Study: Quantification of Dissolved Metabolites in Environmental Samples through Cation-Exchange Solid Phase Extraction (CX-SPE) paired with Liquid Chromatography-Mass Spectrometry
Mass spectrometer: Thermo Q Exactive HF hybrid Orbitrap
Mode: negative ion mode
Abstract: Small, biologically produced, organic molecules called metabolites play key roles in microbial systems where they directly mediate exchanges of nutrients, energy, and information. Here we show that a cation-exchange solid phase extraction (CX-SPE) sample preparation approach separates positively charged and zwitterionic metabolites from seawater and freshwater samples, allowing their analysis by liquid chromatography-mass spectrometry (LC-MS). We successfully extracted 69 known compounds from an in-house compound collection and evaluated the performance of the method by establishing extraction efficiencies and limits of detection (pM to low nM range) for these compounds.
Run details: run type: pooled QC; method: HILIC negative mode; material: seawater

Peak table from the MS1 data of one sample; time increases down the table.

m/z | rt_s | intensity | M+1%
108.032 | 1117 | 4.2e4 | -
61.017 | 1118 | 2.2e5 | -
144.019 | 1118 | 5.3e4 | -
194.057 | 1118 | 5.2e4 | -
122.024 | 1118 | 4.5e4 | -
110.071 | 1118 | 4.0e4 | -
376.861 | 1119 | 4.0e4 | -
99.008 | 1119 | 3.7e4 | -
227.004 | 1120 | 5.3e4 | -
96.019 | 1120 | 3.8e4 | -
192.089 | 1120 | 3.7e4 | -
61.004 | 1122 | 4.3e4 | -
320.896 | 1122 | 3.9e4 | -
269.116 | 1123 | 4.2e4 | -
212.019 | 1124 | 6.8e4 | -
157.011 | 1129 | 7.0e4 | -
82.960 | 1129 | 4.5e4 | -
257.116 | 1129 | 4.4e4 | -
124.039 | 1129 | 4.3e4 | -
61.027 | 1130 | 6.9e4 | -
339.905 | 1130 | 4.4e4 | -
134.985 | 1130 | 3.9e4 | -
61.116 | 1132 | 1.6e5 | -
92.013 | 1132 | 4.2e4 | -
258.100 | 1133 | 4.5e4 | -
149.071 | 1133 | 4.1e4 | -
222.078 | 1133 | 3.7e4 | -
114.935 | 1134 | 7.5e4 | -
416.842 | 1134 | 3.9e4 | -
125.899 | 1135 | 5.5e4 | -
113.023 | 1136 | 3.8e4 | -
61.009 | 1140 | 5.3e4 | -
212.015 | 1140 | 4.7e4 | -
157.011 | 1141 | 6.6e4 | -
286.923 | 1141 | 4.1e4 | -
61.017 | 1142 | 2.6e5 | -
61.036 | 1142 | 6.8e4 | -
122.024 | 1142 | 4.6e4 | -
227.105 | 1142 | 4.3e4 | -
212.132 | 1143 | 7.1e4 | -
212.235 | 1143 | 4.6e4 | -
186.067 | 1143 | 4.4e4 | -
239.140 | 1143 | 3.7e4 | -
61.027 | 1144 | 8.1e4 | -
85.003 | 1144 | 3.9e4 | -
119.024 | 1145 | 2.9e5 | -
140.046 | 1145 | 1.7e5 | -
191.093 | 1145 | 1.5e5 | -
161.082 | 1145 | 1.4e5 | -
141.000 | 1145 | 1.4e5 | -
127.050 | 1145 | 1.3e5 | -
117.020 | 1145 | 1.3e5 | -
122.071 | 1145 | 8.9e4 | -
104.024 | 1145 | 8.7e4 | -
115.014 | 1145 | 8.1e4 | -
119.035 | 1145 | 8.0e4 | -
203.057 | 1145 | 7.6e4 | -
182.047 | 1145 | 6.1e4 | -
108.032 | 1145 | 5.3e4 | -
267.100 | 1145 | 5.3e4 | -
135.038 | 1145 | 5.2e4 | -
370.863 | 1145 | 5.0e4 | -
190.081 | 1145 | 4.2e4 | -
406.902 | 1145 | 4.1e4 | -
176.065 | 1145 | 4.1e4 | -
211.062 | 1145 | 4.0e4 | -
68.024 | 1145 | 3.9e4 | -
149.071 | 1145 | 3.9e4 | -
187.098 | 1145 | 3.8e4 | -
222.078 | 1145 | 3.8e4 | -
152.082 | 1145 | 3.7e4 | -
99.055 | 1146 | 1.1e5 | -
114.935 | 1146 | 7.9e4 | -
133.013 | 1146 | 4.6e4 | -
93.028 | 1146 | 4.1e4 | -
93.019 | 1147 | 4.7e4 | -
226.999 | 1147 | 4.7e4 | -
79.956 | 1148 | 3.8e4 | -
107.060 | 1149 | 3.8e4 | -
228.070 | 1150 | 8.4e4 | -
114.935 | 1152 | 1.0e5 | -
212.018 | 1153 | 8.0e4 | -
118.004 | 1153 | 4.1e4 | -
133.040 | 1154 | 2.4e5 | -
96.008 | 1154 | 1.9e5 | -
199.062 | 1154 | 1.2e5 | -
200.057 | 1154 | 1.2e5 | -
129.030 | 1154 | 1.1e5 | -
147.030 | 1154 | 1.1e5 | -
229.084 | 1154 | 9.0e4 | -
226.073 | 1154 | 8.0e4 | -
186.066 | 1154 | 5.3e4 | -
144.019 | 1154 | 5.1e4 | -
181.051 | 1154 | 4.6e4 | -
179.093 | 1154 | 4.6e4 | -
146.046 | 1154 | 4.6e4 | -
258.100 | 1154 | 4.5e4 | -
257.116 | 1154 | 4.5e4 | -
93.019 | 1154 | 4.4e4 | -
119.048 | 1154 | 4.4e4 | -
158.016 | 1154 | 4.4e4 | -
66.017 | 1154 | 4.3e4 | -
231.100 | 1154 | 4.3e4 | -
223.073 | 1154 | 4.1e4 | -
282.111 | 1154 | 3.9e4 | -
124.014 | 1154 | 3.8e4 | -
187.073 | 1154 | 3.8e4 | -
148.070 | 1154 | 3.7e4 | -
123.019 | 1155 | 1.6e5 | -
212.878 | 1155 | 6.0e4 | -
170.046 | 1155 | 5.7e4 | -
246.100 | 1155 | 5.3e4 | -
192.089 | 1155 | 3.9e4 | -
252.100 | 1155 | 3.7e4 | -
61.116 | 1156 | 1.7e5 | -
160.070 | 1156 | 5.5e4 | -
267.100 | 1156 | 5.4e4 | -
234.100 | 1156 | 4.8e4 | -
61.008 | 1156 | 4.6e4 | -
215.068 | 1156 | 4.0e4 | -
124.059 | 1156 | 4.0e4 | -
102.019 | 1156 | 3.9e4 | -
271.095 | 1156 | 3.9e4 | -
221.068 | 1156 | 3.8e4 | -
99.925 | 1156 | 3.7e4 | -
126.066 | 1156 | 3.7e4 | -
68.024 | 1156 | 3.6e4 | -
115.075 | 1157 | 1.2e5 | -
98.955 | 1157 | 1.0e5 | -
212.131 | 1157 | 6.8e4 | -
242.176 | 1158 | 4.0e4 | -
119.024 | 1160 | 1.7e5 | -
188.094 | 1160 | 5.8e4 | -
225.004 | 1160 | 4.3e4 | -
286.923 | 1160 | 4.1e4 | -
96.032 | 1160 | 3.9e4 | -
254.919 | 1162 | 5.6e4 | -
178.073 | 1162 | 4.4e4 | -
61.998 | 1163 | 7.5e4 | -
61.002 | 1165 | 1.3e5 | -
244.976 | 1165 | 3.6e4 | -
61.027 | 1166 | 6.7e4 | -
231.089 | 1166 | 4.9e4 | -
137.035 | 1167 | 2.8e5 | -
120.019 | 1167 | 1.3e5 | -
136.014 | 1167 | 4.3e4 | -
121.003 | 1167 | 3.8e4 | -
85.040 | 1168 | 1.5e5 | -
188.046 | 1168 | 3.9e4 | -
320.896 | 1169 | 3.6e4 | -
61.017 | 1170 | 2.5e5 | -
195.052 | 1170 | 3.9e4 | -
204.989 | 1174 | 1.8e5 | 19
167.046 | 1174 | 3.7e4 | -
226.998 | 1175 | 4.8e4 | -
440.861 | 1175 | 4.5e4 | -
352.895 | 1175 | 4.0e4 | -
350.870 | 1175 | 3.7e4 | -
61.017 | 1176 | 2.0e5 | -
436.834 | 1176 | 4.1e4 | -
194.057 | 1176 | 3.8e4 | -
212.016 | 1177 | 5.7e4 | -
116.933 | 1177 | 4.8e4 | -
103.029 | 1177 | 3.6e4 | -
114.935 | 1179 | 6.7e4 | -
212.132 | 1179 | 6.3e4 | -
206.046 | 1179 | 4.0e4 | -
148.070 | 1179 | 3.9e4 | -
312.012 | 1180 | 3.9e4 | -
124.014 | 1181 | 3.7e4 | -
61.116 | 1183 | 1.2e5 | -
61.027 | 1185 | 6.7e4 | -
226.997 | 1188 | 4.3e4 | -
61.017 | 1189 | 2.9e5 | -
229.073 | 1189 | 4.1e4 | -
114.935 | 1190 | 7.2e4 | -
199.073 | 1190 | 6.6e4 | -
146.046 | 1190 | 4.5e4 | -
129.045 | 1190 | 4.4e4 | -
181.051 | 1190 | 4.1e4 | -
187.098 | 1190 | 4.1e4 | -
61.027 | 1191 | 7.1e4 | -
129.055 | 1194 | 5.6e4 | -
131.061 | 1194 | 3.8e4 | -
212.016 | 1195 | 5.4e4 | -
126.066 | 1195 | 4.8e4 | -
66.017 | 1195 | 4.8e4 | -
174.041 | 1195 | 4.3e4 | -
376.861 | 1195 | 4.1e4 | -
61.027 | 1196 | 8.7e4 | -
147.019 | 1196 | 8.2e4 | -
282.111 | 1196 | 4.7e4 | -
271.095 | 1196 | 4.2e4 | -
195.067 | 1196 | 3.8e4 | -
114.935 | 1199 | 8.8e4 | -
93.028 | 1199 | 4.3e4 | -
117.020 | 1200 | 9.0e4 | -
231.089 | 1201 | 4.0e4 | -
157.011 | 1202 | 5.8e4 | -
61.001 | 1206 | 2.3e5 | -
141.000 | 1206 | 1.2e5 | -
212.016 | 1207 | 5.4e4 | -
61.017 | 1209 | 1.9e5 | -
207.052 | 1210 | 3.9e4 | -
178.933 | 1210 | 3.6e4 | -
117.020 | 1211 | 1.1e5 | -
157.011 | 1211 | 5.8e4 | -
110.037 | 1211 | 3.8e4 | -
61.027 | 1212 | 7.3e4 | -
109.941 | 1212 | 6.3e4 | -
122.054 | 1212 | 5.3e4 | -
156.943 | 1212 | 5.3e4 | -
282.111 | 1212 | 4.5e4 | -
134.864 | 1213 | 4.4e4 | -
195.052 | 1213 | 4.1e4 | -
209.068 | 1213 | 3.9e4 | -
137.940 | 1214 | 2.1e5 | 19
328.925 | 1214 | 7.6e4 | -
143.045 | 1214 | 4.5e4 | -
108.032 | 1216 | 5.0e4 | -
119.043 | 1217 | 5.0e4 | -
82.960 | 1217 | 3.6e4 | -
96.969 | 1219 | 1.0e5 | -
310.878 | 1219 | 5.9e4 | -
227.000 | 1219 | 4.8e4 | -
157.011 | 1220 | 5.5e4 | -
174.041 | 1221 | 3.8e4 | -
195.052 | 1223 | 3.7e4 | -
267.100 | 1225 | 5.7e4 | -
234.100 | 1225 | 5.3e4 | -
129.045 | 1225 | 4.7e4 | -
165.077 | 1226 | 1.3e5 | -
200.057 | 1226 | 1.0e5 | -
121.059 | 1226 | 5.8e4 | -
223.073 | 1226 | 4.3e4 | -
188.939 | 1227 | 2.3e5 | -
85.003 | 1229 | 4.8e4 | -
187.081 | 1230 | 4.1e4 | -
164.065 | 1232 | 7.2e4 | -
133.013 | 1232 | 5.0e4 | -
92.049 | 1233 | 2.3e5 | -
61.116 | 1233 | 1.9e5 | -
212.018 | 1233 | 7.8e4 | -
95.060 | 1233 | 7.2e4 | -
337.907 | 1233 | 6.6e4 | -
227.001 | 1233 | 5.5e4 | -
159.011 | 1233 | 4.4e4 | -
141.000 | 1234 | 1.4e5 | -
135.019 | 1234 | 1.1e5 | -
210.078 | 1235 | 1.4e5 | -
146.054 | 1235 | 9.9e4 | -
246.100 | 1235 | 5.9e4 | -
189.041 | 1235 | 5.7e4 | -
176.065 | 1235 | 5.1e4 | -
196.062 | 1236 | 1.3e5 | -
162.030 | 1236 | 1.2e5 | -
158.072 | 1236 | 9.5e4 | -
117.020 | 1236 | 9.1e4 | -
93.020 | 1236 | 7.3e4 | -
212.131 | 1236 | 7.0e4 | -
206.046 | 1236 | 5.3e4 | -
83.032 | 1236 | 4.3e4 | -
140.965 | 1237 | 8.3e4 | -
114.935 | 1238 | 7.3e4 | -
123.901 | 1239 | 1.3e5 | -
244.906 | 1239 | 6.4e4 | -
115.003 | 1239 | 5.0e4 | -
312.902 | 1239 | 5.0e4 | -
121.003 | 1240 | 4.8e4 | -
187.081 | 1240 | 4.0e4 | -
231.100 | 1240 | 3.8e4 | -
129.030 | 1240 | 1.4e5 | -
154.061 | 1240 | 1.0e5 | -
243.100 | 1240 | 9.4e4 | -
176.082 | 1240 | 9.3e4 | -
115.014 | 1240 | 7.7e4 | -
112.998 | 1240 | 7.7e4 | -
61.036 | 1240 | 7.0e4 | -
218.068 | 1240 | 6.9e4 | -
194.057 | 1240 | 6.3e4 | -
215.094 | 1240 | 6.2e4 | -
180.041 | 1240 | 5.9e4 | -
96.019 | 1240 | 5.7e4 | -
127.014 | 1240 | 5.1e4 | -
109.003 | 1240 | 4.9e4 | -
145.040 | 1240 | 4.7e4 | -
217.084 | 1240 | 4.5e4 | -
108.032 | 1240 | 4.3e4 | -
211.062 | 1240 | 4.1e4 | -
223.083 | 1240 | 3.9e4 | -
406.903 | 1240 | 3.8e4 | -
113.035 | 1241 | 2.4e5 | -
90.970 | 1241 | 2.0e5 | -
162.078 | 1241 | 9.4e4 | -
61.027 | 1241 | 7.3e4 | -
215.068 | 1241 | 4.4e4 | -
149.082 | 1241 | 4.2e4 | -
82.960 | 1241 | 4.2e4 | -
96.032 | 1241 | 3.9e4 | -
188.065 | 1242 | 3.7e4 | -
214.080 | 1243 | 2.2e5 | -
246.930 | 1243 | 1.0e5 | -
61.001 | 1244 | 2.6e5 | -
115.075 | 1244 | 1.2e5 | -
400.868 | 1244 | 9.7e4 | -
158.016 | 1244 | 4.4e4 | -
61.006 | 1244 | 3.6e4 | -
172.070 | 1245 | 5.6e4 | -
143.070 | 1245 | 3.7e4 | -
61.017 | 1246 | 2.6e5 | -
126.019 | 1246 | 5.5e4 | -
370.864 | 1246 | 4.4e4 | -
82.048 | 1246 | 4.2e4 | -
212.235 | 1246 | 4.2e4 | -
187.073 | 1246 | 3.8e4 | -
80.916 | 1247 | 1.1e5 | -
114.935 | 1247 | 8.2e4 | -
211.912 | 1247 | 7.1e4 | -
160.062 | 1248 | 1.2e5 | -
144.975 | 1248 | 1.2e5 | -
135.067 | 1248 | 1.1e5 | -
125.899 | 1249 | 6.0e4 | -
232.924 | 1250 | 7.2e4 | -
84.044 | 1250 | 5.8e4 | -
61.008 | 1250 | 3.8e4 | -
84.990 | 1250 | 3.6e4 | -
158.035 | 1251 | 1.0e5 | -
240.089 | 1251 | 8.2e4 | -
185.046 | 1251 | 7.4e4 | -
108.032 | 1251 | 6.4e4 | -
178.073 | 1251 | 6.3e4 | -
126.066 | 1251 | 4.0e4 | -
179.093 | 1251 | 3.7e4 | -
142.061 | 1251 | 3.6e4 | -
114.019 | 1252 | 2.1e5 | -
146.965 | 1252 | 5.8e4 | -
78.918 | 1253 | 7.5e4 | -
61.004 | 1254 | 5.6e4 | -
440.861 | 1254 | 3.9e4 | -
216.053 | 1254 | 3.7e4 | -
157.011 | 1255 | 8.2e4 | -
222.915 | 1255 | 3.8e4 | -
334.897 | 1256 | 1.6e5 | -
110.071 | 1256 | 5.7e4 | -
139.070 | 1256 | 4.3e4 | -
61.018 | 1258 | 1.1e5 | -
66.017 | 1258 | 6.4e4 | -
88.003 | 1259 | 7.1e4 | -
75.993 | 1259 | 5.4e4 | -
72.008 | 1260 | 9.9e4 | -
132.867 | 1260 | 7.0e4 | -
188.082 | 1260 | 4.4e4 | -
312.012 | 1260 | 4.3e4 | -
180.926 | 1260 | 4.2e4 | -
122.024 | 1261 | 4.9e4 | -
195.052 | 1261 | 4.2e4 | -
212.132 | 1262 | 5.9e4 | -
115.003 | 1263 | 4.0e4 | -
170.072 | 1263 | 3.9e4 | -
166.957 | 1264 | 1.6e5 | -
117.020 | 1264 | 1.3e5 | -
203.093 | 1264 | 1.2e5 | -
108.044 | 1264 | 6.8e4 | -
167.046 | 1264 | 6.2e4 | -
149.071 | 1264 | 5.8e4 | -
253.084 | 1264 | 5.5e4 | -
215.068 | 1264 | 5.3e4 | -
251.105 | 1264 | 4.6e4 | -
103.029 | 1264 | 4.4e4 | -
256.084 | 1264 | 4.1e4 | -
187.098 | 1264 | 3.8e4 | -
181.051 | 1265 | 4.1e4 | -
268.925 | 1266 | 1.1e5 | -
186.067 | 1266 | 4.7e4 | -
210.932 | 1266 | 3.8e4 | -
123.019 | 1267 | 1.8e5 | -
151.051 | 1267 | 1.3e5 | -
61.002 | 1267 | 8.8e4 | -
232.084 | 1267 | 8.6e4 | -
71.013 | 1267 | 6.0e4 | -
229.073 | 1267 | 4.6e4 | -
134.054 | 1267 | 4.4e4 | -
102.019 | 1267 | 3.9e4 | -
196.072 | 1267 | 3.9e4 | -
116.024 | 1268 | 2.6e5 | -
164.046 | 1268 | 2.6e5 | -
146.035 | 1268 | 2.5e5 | -
198.078 | 1268 | 2.2e5 | -
190.073 | 1268 | 2.1e5 | -
96.056 | 1268 | 2.1e5 | -
96.008 | 1268 | 2.1e5 | -
100.039 | 1268 | 1.9e5 | -
173.083 | 1268 | 1.8e5 | -
84.019 | 1268 | 1.8e5 | -
138.030 | 1268 | 1.8e5 | -
120.019 | 1268 | 1.6e5 | -
179.057 | 1268 | 1.6e5 | -
184.062 | 1268 | 1.5e5 | -
135.030 | 1268 | 1.3e5 | -
112.039 | 1268 | 1.2e5 | -
